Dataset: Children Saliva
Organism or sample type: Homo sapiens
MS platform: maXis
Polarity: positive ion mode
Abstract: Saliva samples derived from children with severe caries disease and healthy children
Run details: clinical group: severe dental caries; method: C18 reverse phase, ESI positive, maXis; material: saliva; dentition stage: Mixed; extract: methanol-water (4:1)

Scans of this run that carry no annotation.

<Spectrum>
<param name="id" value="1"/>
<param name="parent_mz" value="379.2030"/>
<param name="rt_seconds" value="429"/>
<mz_array>157.9707 164.9819 184.0807 232.0750 239.0195 239.1295 241.0885 245.0793 246.0834 250.0849 269.0960 281.1176 285.2160 293.1285 295.1335 297.1487 298.1581 302.8899 308.2284 311.1232 311.1608 313.1677 315.1611 333.1756 356.1849 358.7448 359.2618 377.2680</mz_array>
<intensity_array>286 227 258 339 443 221 272 221 255 1000 249 260 230 403 546 594 241 482 235 238 353 221 513 468 230 266 316 555</intensity_array>
</Spectrum>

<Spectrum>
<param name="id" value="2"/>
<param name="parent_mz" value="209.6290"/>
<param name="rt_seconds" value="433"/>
<mz_array>81.0745 83.0467 87.9805 95.0807 97.1018 113.0995 113.9635 125.9985 131.9737 149.0687 150.9325 151.0150 166.9979 168.9580 177.1060 182.0482 184.1687 189.2123 192.1129 198.1232</mz_array>
<intensity_array>221 283 305 174 227 380 1000 199 199 193 333 196 156 355 302 206 283 50 271 283</intensity_array>
</Spectrum>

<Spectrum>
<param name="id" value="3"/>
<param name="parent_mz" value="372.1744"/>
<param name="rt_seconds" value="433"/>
<mz_array>85.0991 126.1398 132.9930 170.9375 189.0071 213.0427 237.0308 239.0609 247.0935 252.0739 265.0752 268.8795 271.1963 281.0169 294.9046 326.3285 329.2184 333.1584 334.1655 335.1664 337.1670 350.1699 352.1912 353.1818 354.2073 355.2850 370.1860 370.3508</mz_array>
<intensity_array>443 420 511 292 388 320 388 242 329 315 292 338 438 342 434 233 251 392 283 1000 653 333 237 256 297 835 324 347</intensity_array>
</Spectrum>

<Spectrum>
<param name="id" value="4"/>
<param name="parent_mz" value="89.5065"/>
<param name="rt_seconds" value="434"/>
<mz_array>78.0023 81.9373 87.0052 87.5045</mz_array>
<intensity_array>232 147 1000 137</intensity_array>
</Spectrum>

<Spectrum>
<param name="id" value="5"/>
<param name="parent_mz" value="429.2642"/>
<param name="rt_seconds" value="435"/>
<mz_array>159.0544 184.0795 195.0322 208.9602 214.0963 237.9895 272.0380 308.2170 318.1454 329.1795 330.1768 334.1632 343.8374 348.8275 355.3203 356.1951 370.1776 373.1516 375.1788 391.2628 393.9416 404.8214 409.3041 426.2707 427.2593 427.3141 427.3434 429.2656</mz_array>
<intensity_array>71 51 68 46 43 42 42 71 76 128 102 107 77 69 51 51 76 61 41 56 43 43 44 57 60 105 47 1000</intensity_array>
</Spectrum>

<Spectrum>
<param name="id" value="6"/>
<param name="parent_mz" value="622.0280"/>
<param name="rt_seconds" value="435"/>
<mz_array>152.9869 163.0830 227.9169 251.0387 263.1618 271.9301 289.9356 290.9325 316.9367 323.1227 329.9460 331.9883 333.9517 337.0356 337.1641 400.9804 402.9817 413.9848 414.9538 418.9630 423.3110 455.8239 455.9814 475.9896 488.3137 540.0001 619.5980 622.0308</mz_array>
<intensity_array>45 32 34 35 37 35 46 70 68 38 41 35 34 37 52 32 52 33 40 34 35 37 32 46 32 153 33 1000</intensity_array>
</Spectrum>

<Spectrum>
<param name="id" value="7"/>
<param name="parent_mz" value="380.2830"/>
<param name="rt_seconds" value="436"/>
<mz_array>102.9814 120.9932 135.0046 139.0048 140.0048 157.0239 166.0825 177.0455 184.0735 199.0192 226.8730 249.9240 250.0878 269.0074 293.1189 293.1766 307.1938 308.1933 315.1349 315.1707 319.1675 334.1483 338.1012 352.2168 363.2571 363.3235 364.2541 380.2830</mz_array>
<intensity_array>101 625 74 132 100 70 69 65 63 63 62 72 62 85 66 65 1000 146 84 88 63 65 67 80 468 214 124 101</intensity_array>
</Spectrum>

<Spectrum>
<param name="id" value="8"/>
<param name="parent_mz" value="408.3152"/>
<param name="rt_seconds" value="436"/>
<mz_array>83.0862 94.0335 95.0821 124.9910 133.0493 137.0584 149.0225 158.1190 179.1042 184.0736 207.0364 263.2018 264.2458 264.2708 296.0299 307.1867 319.1623 325.1752 329.0825 336.1665 370.3762 373.3173 383.2173 389.2639 398.3058 406.2563 406.3554 408.3129</mz_array>
<intensity_array>204 107 78 77 78 80 87 82 80 1000 97 58 75 126 103 63 63 112 106 67 61 62 68 86 80 76 79 233</intensity_array>
</Spectrum>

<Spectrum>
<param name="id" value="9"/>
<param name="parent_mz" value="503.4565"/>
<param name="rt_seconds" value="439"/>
<mz_array>107.0887 123.1181 178.1299 195.0722 224.9630 287.0802 292.6843 294.0616 297.2424 299.2581 301.3193 340.8490 351.2579 358.7210 360.9112 364.3212 365.3340 393.2261 401.2389 430.3674 431.3666 448.7444 469.3919 479.2392 487.4162 501.2620 501.3702 503.4572</mz_array>
<intensity_array>41 90 39 44 46 35 39 49 35 42 34 43 49 61 55 107 36 40 58 507 84 47 49 37 36 68 160 1000</intensity_array>
</Spectrum>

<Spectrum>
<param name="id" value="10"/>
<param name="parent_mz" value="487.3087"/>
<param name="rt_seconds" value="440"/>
<mz_array>81.0634 149.1364 163.1097 189.0239 208.0938 221.1014 243.9440 268.2233 283.1353 296.7986 307.1791 350.1637 350.2726 358.6776 375.2436 397.2082 399.7877 402.2408 416.3374 448.0584 448.1684 459.2832 460.2690 464.0263 464.3268 485.2282 485.2896 487.3051</mz_array>
<intensity_array>148 138 182 109 113 126 171 138 132 117 169 175 118 144 136 161 169 118 109 115 118 124 153 113 122 122 458 1000</intensity_array>
</Spectrum>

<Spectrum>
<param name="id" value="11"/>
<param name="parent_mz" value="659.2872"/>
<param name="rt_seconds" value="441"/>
<mz_array>158.0693 207.0953 241.8365 255.1375 268.1610 269.2143 272.8760 275.0288 337.2146 391.2529 397.9546 401.2445 452.2603 466.9238 492.1135 497.3948 521.3104 531.2195 561.3511 569.1320 592.1873 617.5880 624.4141 625.4437 637.4924 656.5227 657.3787 659.2885</mz_array>
<intensity_array>89 87 103 105 75 96 115 113 77 80 90 85 80 78 78 99 81 73 113 79 125 77 82 86 88 113 79 1000</intensity_array>
</Spectrum>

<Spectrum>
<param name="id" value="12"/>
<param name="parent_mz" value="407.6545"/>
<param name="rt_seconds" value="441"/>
<mz_array>111.1131 132.0906 147.1239 184.0379 184.0732 205.1943 221.9998 232.8674 241.2141 255.0358 264.2648 265.2898 280.2353 331.9184 335.2716 337.1759 347.1841 368.1447 376.1439 379.3162 382.1944 385.0279 385.1361 387.1466 388.1278 398.8483 399.8591 405.2725</mz_array>
<intensity_array>164 269 220 249 1000 169 176 171 171 152 724 149 149 174 257 159 183 210 181 245 176 156 186 482 169 220 225 149</intensity_array>
</Spectrum>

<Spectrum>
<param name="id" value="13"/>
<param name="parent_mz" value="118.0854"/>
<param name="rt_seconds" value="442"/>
<mz_array>90.9043 95.0188 107.9175 113.9740 118.0860</mz_array>
<intensity_array>137 78 125 134 1000</intensity_array>
</Spectrum>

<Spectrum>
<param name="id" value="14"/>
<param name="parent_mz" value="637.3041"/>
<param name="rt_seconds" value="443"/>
<mz_array>164.0778 181.0352 184.0659 200.9989 209.0502 232.0196 304.2596 307.1103 311.0054 334.1661 337.0208 351.3139 357.3000 384.9865 415.1127 429.2924 441.2296 467.1663 490.9752 553.1296 564.9623 578.8593 578.9380 581.2328 582.3843 597.3736 635.2997 637.3092</mz_array>
<intensity_array>181 245 173 183 220 173 200 158 307 245 510 166 151 171 193 166 257 176 156 153 228 369 198 1000 153 252 161 891</intensity_array>
</Spectrum>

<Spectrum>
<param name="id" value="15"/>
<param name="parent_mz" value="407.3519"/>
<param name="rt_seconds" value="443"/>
<mz_array>79.0217 99.1178 184.0726 197.9992 223.1203 243.1024 245.2267 249.1982 264.2674 264.3031 265.2775 279.1989 280.2199 281.0313 281.8347 294.0780 296.1464 343.1770 345.8439 346.2745 361.1139 367.0107 384.1918 388.2602 392.3295 399.3490 405.3088 405.3378</mz_array>
<intensity_array>134 112 1000 89 101 83 96 96 421 127 130 115 94 87 97 83 194 157 66 71 139 89 66 131 67 195 105 154</intensity_array>
</Spectrum>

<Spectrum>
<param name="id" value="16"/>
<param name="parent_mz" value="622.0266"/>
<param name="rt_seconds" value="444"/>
<mz_array>176.9809 185.0151 188.9724 202.0473 210.9692 228.1284 239.1080 268.9940 269.9411 285.9481 311.9415 318.8091 321.2389 323.2103 331.9613 335.0005 349.9750 382.2336 393.9706 411.9838 413.9637 453.9687 456.9919 468.1183 475.9929 559.8697 589.3190 622.0282</mz_array>
<intensity_array>61 56 60 45 39 82 39 54 54 43 48 44 128 44 57 42 46 40 136 54 51 53 42 42 44 40 70 1000</intensity_array>
</Spectrum>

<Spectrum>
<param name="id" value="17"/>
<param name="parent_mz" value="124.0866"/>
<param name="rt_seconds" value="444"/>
<mz_array>95.9544 99.9492 113.9652 115.9635 116.9836 124.0850</mz_array>
<intensity_array>107 83 436 92 143 1000</intensity_array>
</Spectrum>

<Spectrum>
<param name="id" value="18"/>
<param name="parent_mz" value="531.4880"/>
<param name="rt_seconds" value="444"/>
<mz_array>154.0413 167.1457 177.0879 184.0725 207.0999 212.0686 230.1841 247.2415 267.1697 283.1425 308.9182 321.8428 330.1887 373.2771 377.1766 392.3539 423.3077 424.1929 449.7707 458.4023 465.3136 482.8683 491.8791 499.3579 511.2645 529.3269 529.4645 531.4843</mz_array>
<intensity_array>68 46 134 63 83 70 47 47 47 64 48 47 46 56 50 61 47 51 70 66 58 56 47 87 58 59 98 1000</intensity_array>
</Spectrum>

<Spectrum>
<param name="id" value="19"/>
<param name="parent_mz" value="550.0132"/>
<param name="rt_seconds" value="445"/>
<mz_array>101.0733 104.9835 115.9606 119.9593 128.1534 131.0820 161.1239 173.0710 211.0637 221.9996 229.1272 264.2578 320.9218 324.0702 424.2785 433.3019 463.1803 514.3950 517.0512 525.9855 526.9916 527.9871 528.4980 539.5074 545.9535 547.4058 547.5087 548.3431</mz_array>
<intensity_array>229 193 409 338 240 269 253 235 267 245 240 203 179 277 214 193 187 185 227 272 1000 264 330 269 187 229 628 277</intensity_array>
</Spectrum>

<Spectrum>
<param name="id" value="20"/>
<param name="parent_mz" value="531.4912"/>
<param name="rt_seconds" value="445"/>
<mz_array>115.0789 123.1185 171.0102 263.0907 265.0914 269.1305 282.0508 293.0369 300.1306 340.0718 364.3835 392.3421 393.3004 394.3611 437.3392 447.0320 458.3985 459.4046 461.4101 465.2651 467.1250 469.3535 488.1963 511.3542 513.4026 514.2692 529.4677 531.4877</mz_array>
<intensity_array>69 256 45 61 61 61 45 50 53 48 45 44 44 47 58 61 176 88 67 61 46 79 46 45 46 61 109 1000</intensity_array>
</Spectrum>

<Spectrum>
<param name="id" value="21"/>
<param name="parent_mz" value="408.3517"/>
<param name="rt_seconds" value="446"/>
<mz_array>83.0843 127.1111 132.9851 150.1318 161.1378 166.0644 169.1898 177.1619 184.0733 237.9166 264.2650 265.2539 290.2077 295.9931 311.1682 315.1331 325.1851 344.2983 349.8997 350.2971 357.2245 363.7945 365.2037 368.2669 373.3427 399.3584 399.8416 406.3535</mz_array>
<intensity_array>145 150 123 100 97 83 116 89 1000 116 423 96 161 89 196 80 86 77 83 121 124 80 93 104 77 126 120 97</intensity_array>
</Spectrum>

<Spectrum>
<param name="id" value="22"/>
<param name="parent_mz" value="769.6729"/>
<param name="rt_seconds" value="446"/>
<mz_array>180.9774 194.9919 213.0017 220.0252 229.0000 249.0778 301.8194 310.0695 310.9218 318.2706 347.8827 391.3176 423.2360 423.3379 438.8093 443.3047 464.8220 553.3669 615.6359 639.4003 663.0842 665.0052 670.9318 684.7864 691.4199 711.4924 712.0252 769.6719</mz_array>
<intensity_array>71 78 75 86 132 108 71 85 109 79 94 90 72 72 78 79 73 122 85 91 79 99 116 72 75 87 84 1000</intensity_array>
</Spectrum>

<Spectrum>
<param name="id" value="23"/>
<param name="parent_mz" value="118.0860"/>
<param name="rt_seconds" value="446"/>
<mz_array>90.9027 118.0860</mz_array>
<intensity_array>117 1000</intensity_array>
</Spectrum>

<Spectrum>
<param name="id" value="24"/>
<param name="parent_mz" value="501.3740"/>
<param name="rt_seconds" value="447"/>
<mz_array>100.9673 113.0651 119.0870 127.0922 163.0734 201.0615 207.1020 235.2444 237.0890 287.7957 308.1989 322.9053 363.2751 364.3131 377.2057 385.1403 393.3039 427.3403 430.3646 438.2777 448.2534 458.3962 459.2282 469.3420 470.3648 499.2494 499.3453 499.3890</mz_array>
<intensity_array>369 431 446 400 636 328 313 344 508 308 354 308 359 333 415 390 513 390 805 338 385 344 328 1000 615 395 549 549</intensity_array>
</Spectrum>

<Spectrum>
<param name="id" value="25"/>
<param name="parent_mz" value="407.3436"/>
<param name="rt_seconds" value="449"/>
<mz_array>121.1547 139.0262 145.0902 184.0735 185.0815 252.1977 262.2570 264.2688 265.2709 322.1771 331.2639 334.2613 365.2825 368.3891 370.1025 376.2409 383.2162 387.2145 391.2977 391.3491 391.3848 399.3487 405.2138 405.3429</mz_array>
<intensity_array>168 134 156 1000 227 156 59 769 358 95 259 86 107 95 116 220 95 138 184 129 122 152 118 116</intensity_array>
</Spectrum>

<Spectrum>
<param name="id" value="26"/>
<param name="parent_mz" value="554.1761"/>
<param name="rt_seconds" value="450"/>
<mz_array>184.0727 189.1565 192.9991 207.0328 223.0645 224.0683 225.0426 225.0556 226.0417 248.0617 254.0906 265.0270 266.9987 275.0571 281.0509 285.0085 297.0838 299.0631 300.0640 326.9774 341.0242 355.0664 356.0704 357.0597 371.1044 372.1072 373.0938 375.2625</mz_array>
<intensity_array>74 74 110 109 747 93 227 276 88 78 84 81 175 79 316 157 249 278 76 87 91 727 164 133 1000 284 384 92</intensity_array>
</Spectrum>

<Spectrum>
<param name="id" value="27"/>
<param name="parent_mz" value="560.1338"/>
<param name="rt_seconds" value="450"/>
<mz_array>137.0040 151.0616 178.0879 197.1535 200.0284 203.0698 207.0952 209.0244 217.1694 227.1402 228.1351 231.0699 237.9855 253.0149 273.0998 289.0095 301.1659 301.2140 321.2185 343.1945 357.0059 374.1100 385.1955 390.3788 517.3350 538.2054 558.3022 560.1317</mz_array>
<intensity_array>82 76 97 128 76 100 77 114 111 118 120 79 81 88 79 86 76 104 116 122 95 77 99 77 94 85 94 1000</intensity_array>
</Spectrum>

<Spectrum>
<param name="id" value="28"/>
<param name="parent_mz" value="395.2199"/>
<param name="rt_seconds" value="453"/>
<mz_array>158.9935 170.9939 172.9918 185.0090 209.0857 307.1374 309.1499 310.1528 311.1647 312.1682 313.1673 329.1775 330.1842 331.1793 332.1779 333.1747 347.1886 349.1910 350.1891 352.1944 353.1970 353.2844 354.1897 367.1966 371.2149 372.2066 374.1983 395.2228</mz_array>
<intensity_array>317 227 283 349 194 181 349 216 631 334 738 984 652 966 206 384 794 819 284 649 297 366 568 225 235 1000 378 242</intensity_array>
</Spectrum>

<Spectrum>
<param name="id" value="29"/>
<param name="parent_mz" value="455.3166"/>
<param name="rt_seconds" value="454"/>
<mz_array>101.0740 121.0134 140.0883 149.0450 155.0744 161.0036 161.0943 164.0665 164.1326 187.0740 215.1081 237.9485 252.9100 263.1986 268.0428 272.1962 307.1443 330.1815 332.1674 351.1761 391.2207 395.2098 402.2040 449.1045 453.2728 453.3214 453.3593 455.3199</mz_array>
<intensity_array>34 31 27 36 35 40 24 27 24 34 81 33 22 59 27 24 22 35 25 24 23 23 22 26 59 64 24 1000</intensity_array>
</Spectrum>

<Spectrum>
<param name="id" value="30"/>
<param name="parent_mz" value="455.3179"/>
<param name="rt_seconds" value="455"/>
<mz_array>213.0947 215.1077 216.1086 234.1093 242.0498 245.2290 246.0145 263.2041 287.1258 287.2706 297.0244 312.1798 312.9545 339.1501 367.2925 375.1609 393.2742 407.1044 417.2161 421.3747 423.2563 434.3202 436.9542 437.3623 448.7637 453.1700 453.3029 455.3191</mz_array>
<intensity_array>15 58 18 24 13 23 16 70 18 14 13 13 13 27 14 16 13 15 13 13 15 37 11 20 13 12 36 1000</intensity_array>
</Spectrum>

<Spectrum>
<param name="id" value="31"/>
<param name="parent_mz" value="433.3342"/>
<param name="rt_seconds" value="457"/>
<mz_array>104.9997 111.1189 120.9946 123.1213 125.1328 139.0070 141.1272 157.1048 175.1031 184.0739 185.1129 213.0034 282.1061 289.1793 291.1986 309.1548 326.0983 336.1722 377.3242 395.0580 413.3103 415.3197 415.3649 416.3231 430.2735 430.3298 431.3434 433.3380</mz_array>
<intensity_array>668 387 617 462 324 443 308 289 447 273 261 356 281 530 1000 281 506 269 324 269 553 854 399 352 265 273 621 826</intensity_array>
</Spectrum>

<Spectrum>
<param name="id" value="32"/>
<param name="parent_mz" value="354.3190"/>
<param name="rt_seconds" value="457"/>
<mz_array>99.0610 100.1241 127.0919 129.0738 132.0873 137.1360 148.0797 158.9733 167.1262 247.2325 254.3012 275.0690 285.0704 308.2661 313.2954 317.2839 317.3211 319.2973 320.0469 331.2642 331.2991 332.2979 332.3317 333.3019 336.3282 352.2884 354.3229</mz_array>
<intensity_array>334 196 211 221 114 158 259 278 95 240 183 230 104 227 1000 170 117 170 164 151 991 145 233 173 196 227 741</intensity_array>
</Spectrum>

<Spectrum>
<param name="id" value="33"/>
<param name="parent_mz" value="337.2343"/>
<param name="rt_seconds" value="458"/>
<mz_array>109.1011 151.1473 157.0053 168.8985 172.9640 233.0000 236.9722 248.9772 249.1660 251.0689 253.1233 254.2447 313.0705 320.1666 321.3133 335.1605 335.2202 337.2347</mz_array>
<intensity_array>22 48 61 42 44 67 34 26 41 33 51 37 61 39 33 35 56 1000</intensity_array>
</Spectrum>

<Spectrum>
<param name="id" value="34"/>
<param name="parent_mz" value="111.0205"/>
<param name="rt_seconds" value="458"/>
<mz_array>83.9975 87.0045 99.0106 100.9392 100.9627 111.0170</mz_array>
<intensity_array>286 643 767 157 76 1000</intensity_array>
</Spectrum>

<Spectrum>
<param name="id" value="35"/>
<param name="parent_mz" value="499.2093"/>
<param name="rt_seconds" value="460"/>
<mz_array>187.0242 227.0424 288.0185 304.0110 305.0112 306.0049 313.0121 331.0229 472.1963 473.2078 497.2766</mz_array>
<intensity_array>145 105 141 1000 144 68 141 97 111 44 335</intensity_array>
</Spectrum>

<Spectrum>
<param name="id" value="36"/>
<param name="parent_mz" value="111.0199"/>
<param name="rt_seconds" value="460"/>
<mz_array>98.9567</mz_array>
<intensity_array>1000</intensity_array>
</Spectrum>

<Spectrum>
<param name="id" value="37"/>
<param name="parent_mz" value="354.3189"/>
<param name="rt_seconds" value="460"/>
<mz_array>75.0257 129.0714 132.0914 137.0917 147.0965 161.1004 177.0942 185.1349 193.1575 210.0338 215.1793 233.1834 239.2355 241.2117 254.9577 275.1302 294.1633 295.2852 296.9690 313.2834 319.3142 322.1930 327.2645 331.3040 332.3071 335.2903 350.3185 354.3167</mz_array>
<intensity_array>89 71 98 91 87 95 114 92 92 96 91 66 82 80 82 62 128 105 112 199 74 80 106 1000 140 87 76 767</intensity_array>
</Spectrum>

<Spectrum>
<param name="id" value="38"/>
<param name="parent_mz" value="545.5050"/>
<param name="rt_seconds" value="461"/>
<mz_array>87.0554 87.0942 123.1190 124.1386 139.0798 180.1006 208.1341 238.1863 275.9660 286.1524 292.0784 303.3053 307.2045 309.1260 322.2677 361.3636 367.2598 385.2870 386.3387 389.3358 406.3661 453.7710 472.4122 473.4134 485.2876 543.3388 543.4838 545.5031</mz_array>
<intensity_array>26 20 101 20 24 21 20 26 17 16 20 18 17 18 20 17 19 20 20 23 36 22 146 36 16 21 154 1000</intensity_array>
</Spectrum>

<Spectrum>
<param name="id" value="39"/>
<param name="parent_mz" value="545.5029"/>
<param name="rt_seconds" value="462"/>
<mz_array>87.0569 95.0840 123.1191 124.1176 162.9772 168.0986 253.1761 263.1261 271.1681 284.9692 324.1083 389.3509 406.3588 408.3781 413.2415 437.1602 444.4174 470.4081 472.4133 473.4156 473.4652 513.3752 525.4116 529.3912 529.4728 543.3533 543.4879 545.5022</mz_array>
<intensity_array>29 12 90 19 16 18 13 14 17 15 26 13 20 25 13 14 13 24 111 47 17 21 20 27 13 16 116 1000</intensity_array>
</Spectrum>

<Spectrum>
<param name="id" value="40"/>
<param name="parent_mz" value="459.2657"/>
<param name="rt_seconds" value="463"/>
<mz_array>99.1200 145.1031 153.9413 172.0071 194.9980 210.0669 247.2407 251.1252 277.1783 291.0812 292.0782 334.9798 347.1431 347.1802 348.1428 354.1726 374.1873 380.2067 389.7415 399.3481 403.1981 404.2089 412.9483 415.2462 421.3130 457.2979 457.3541 459.2660</mz_array>
<intensity_array>69 69 55 52 46 45 58 56 44 403 75 55 214 45 99 47 46 52 58 44 394 171 58 46 44 65 51 1000</intensity_array>
</Spectrum>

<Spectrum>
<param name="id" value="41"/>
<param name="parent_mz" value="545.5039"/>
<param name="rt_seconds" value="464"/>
<mz_array>105.0321 123.1160 163.0685 168.0959 209.1181 217.0372 241.1306 271.1753 289.1795 345.2073 361.3416 381.2896 404.3637 406.3618 425.0022 444.4134 472.4152 473.4123 474.4368 489.3362 499.3404 500.3587 529.3917 530.3997 543.3154 543.3637 543.4904 545.5059</mz_array>
<intensity_array>21 123 19 19 19 22 19 46 36 40 20 21 25 44 23 19 233 48 33 20 21 31 187 32 20 30 126 1000</intensity_array>
</Spectrum>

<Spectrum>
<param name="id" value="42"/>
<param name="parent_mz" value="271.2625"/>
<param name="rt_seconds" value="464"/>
<mz_array>95.0867 192.0007 202.9766 203.0713 229.1291 237.0643 253.1838 271.2659</mz_array>
<intensity_array>204 68 115 72 16 139 187 1000</intensity_array>
</Spectrum>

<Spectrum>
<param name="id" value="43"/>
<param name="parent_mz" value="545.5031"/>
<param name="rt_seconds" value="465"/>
<mz_array>109.0965 123.1154 124.1194 135.1256 177.0177 179.1067 184.0970 229.0051 255.1421 259.1348 266.2091 271.1694 343.1902 345.2031 387.3279 388.3583 406.3640 471.3910 472.4160 473.4176 474.4327 481.3972 499.3452 529.3912 530.3962 531.4105 543.4816 545.5038</mz_array>
<intensity_array>21 91 22 21 17 16 21 17 17 43 17 23 28 36 16 19 27 16 263 39 19 16 64 163 32 16 70 1000</intensity_array>
</Spectrum>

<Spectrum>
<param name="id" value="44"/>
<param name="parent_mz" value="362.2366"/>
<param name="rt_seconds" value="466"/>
<mz_array>137.1365 149.0181 165.1559 185.0579 186.0605 187.0788 203.0763 232.1446 243.0972 267.2671 268.2669 273.1467 274.1504 314.1753 342.3103 343.3004 362.2357</mz_array>
<intensity_array>42 56 49 717 135 42 125 43 129 80 152 1000 193 53 163 51 128</intensity_array>
</Spectrum>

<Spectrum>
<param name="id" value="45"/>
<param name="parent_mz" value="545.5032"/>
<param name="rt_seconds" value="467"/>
<mz_array>81.0676 95.0836 98.1046 104.9985 109.0902 111.1173 123.1154 159.0100 245.1391 259.1398 271.1744 272.1781 343.1880 344.1975 345.2151 406.3675 444.4211 454.4060 472.4139 473.4221 474.4381 511.3880 517.2894 529.3906 530.3949 543.4246 543.4887 545.5016</mz_array>
<intensity_array>17 33 17 57 18 38 128 18 19 15 35 15 29 21 37 37 15 15 176 33 41 21 15 350 136 28 34 1000</intensity_array>
</Spectrum>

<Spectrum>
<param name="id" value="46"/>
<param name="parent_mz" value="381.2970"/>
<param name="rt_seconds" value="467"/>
<mz_array>165.0869 184.0730 184.9852 231.8654 233.2198 251.0148 264.2572 267.0228 273.2150 277.1483 290.9861 293.2895 296.2423 315.3060 317.6838 336.2519 339.2973 342.2576 346.3195 357.2248 361.3121 362.3367 370.2354 377.1109 379.2864 381.2976</mz_array>
<intensity_array>47 68 40 93 45 47 81 71 55 42 38 51 43 95 13 55 66 48 41 70 96 53 44 40 27 1000</intensity_array>
</Spectrum>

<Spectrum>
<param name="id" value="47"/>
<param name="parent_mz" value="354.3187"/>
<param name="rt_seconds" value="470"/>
<mz_array>99.0594 101.0712 109.1001 111.0623 111.0806 116.0476 117.0716 125.1299 129.0729 147.0817 175.1510 189.0035 213.1728 214.8793 223.1049 249.1858 266.9622 283.2442 293.2693 313.2684 313.2923 314.2907 318.2341 331.2998 332.3120 349.3235 352.4047 354.3183</mz_array>
<intensity_array>68 62 127 85 110 111 152 99 79 79 75 105 68 73 111 168 77 59 61 89 59 64 59 815 207 73 61 1000</intensity_array>
</Spectrum>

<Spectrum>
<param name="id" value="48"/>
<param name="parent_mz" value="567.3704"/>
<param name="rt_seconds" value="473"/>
<mz_array>120.9937 139.0665 185.1527 277.1790 278.1793 279.1855 313.1816 323.2871 325.1424 327.1599 328.1603 329.1761 368.1264 378.2018 445.3004 565.4195 567.3688</mz_array>
<intensity_array>39 34 27 631 132 77 27 27 34 606 125 91 27 26 42 35 1000</intensity_array>
</Spectrum>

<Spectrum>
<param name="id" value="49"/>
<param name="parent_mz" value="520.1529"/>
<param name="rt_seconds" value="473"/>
<mz_array>171.0949 225.0201 240.9649 249.9884 251.9803 252.0338 253.0381 267.9955 270.9928 287.2385 305.2346 315.9512 331.9583 333.9539 334.9619 335.9521 347.1742 351.9671 352.9656 353.9586 417.2246 418.3965 479.2746 488.7326 501.4013 517.4686 518.3844 520.1494</mz_array>
<intensity_array>72 70 123 179 158 70 71 183 84 100 114 183 101 728 203 335 80 1000 201 502 82 126 102 107 100 73 170 103</intensity_array>
</Spectrum>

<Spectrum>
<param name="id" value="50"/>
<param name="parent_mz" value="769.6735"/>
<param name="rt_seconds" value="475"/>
<mz_array>164.9842 178.9993 180.9787 181.0065 193.0101 194.9969 196.0031 197.0107 198.9902 210.9944 214.9879 216.9968 219.0282 229.0006 233.0497 267.0969 279.0891 281.0989 283.1044 285.0692 315.9422 339.1753 465.3618 472.2581 489.4906 602.8254 632.6765 769.6675</mz_array>
<intensity_array>66 265 137 60 35 125 42 80 50 52 48 38 78 141 37 74 37 54 43 44 37 36 40 43 38 37 43 1000</intensity_array>
</Spectrum>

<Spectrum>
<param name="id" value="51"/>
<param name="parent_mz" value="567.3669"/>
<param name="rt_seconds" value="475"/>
<mz_array>111.1197 139.1129 277.1767 278.1813 279.1932 313.1814 318.2036 327.1579 328.1652 329.1639 426.3094 525.3026 551.4312 567.3685</mz_array>
<intensity_array>32 23 484 74 59 26 26 477 40 61 22 22 24 1000</intensity_array>
</Spectrum>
